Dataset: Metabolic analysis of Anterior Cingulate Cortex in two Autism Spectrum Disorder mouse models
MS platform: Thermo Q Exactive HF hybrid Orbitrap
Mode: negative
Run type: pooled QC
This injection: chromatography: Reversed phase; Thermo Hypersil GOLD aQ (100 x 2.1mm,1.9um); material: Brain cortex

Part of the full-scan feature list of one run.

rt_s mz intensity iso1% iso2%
908 758.3890 8.8e4 - -
908 771.5196 8.7e4 - -
908 762.4550 7.3e4 - -
908 757.3875 7.1e4 - -
908 955.6930 6.1e4 - -
908 708.4114 5.3e4 - -
908 837.3675 4.9e4 - -
909 667.4856 2.5e5 - -
909 804.2952 1.9e5 38 -
909 610.3758 1.8e5 32 -
909 666.3993 1.8e5 38 -
909 921.5021 1.7e5 43 -
909 698.5155 1.4e5 42 -
909 683.4878 1.3e5 - -
909 730.4617 1.3e5 - -
909 903.5517 1.2e5 - -
909 540.3686 1.1e5 - -
909 944.4786 7.3e4 - -
909 663.4519 6.4e4 - -
910 915.5088 2.0e5 - -
910 597.2504 1.6e5 - -
910 868.4969 1.6e5 79 -
910 659.4732 1.5e5 45 -
910 634.2444 1.2e5 - -
910 658.4762 1.2e5 - -
910 538.2694 1.0e5 - -
910 652.5900 8.3e4 - -
910 926.4729 7.0e4 - -
910 614.4679 6.9e4 - -
910 744.4484 6.3e4 - -
910 872.4569 5.7e4 - -
911 502.2928 2.7e5 26 -
911 606.3432 1.8e5 - -
911 913.4936 1.3e5 - -
911 596.2518 1.2e5 - -
911 644.4605 1.2e5 - -
911 658.3729 8.4e4 - -
911 538.3526 7.3e4 - -
911 697.3562 7.0e4 - -
911 856.4622 5.9e4 - -
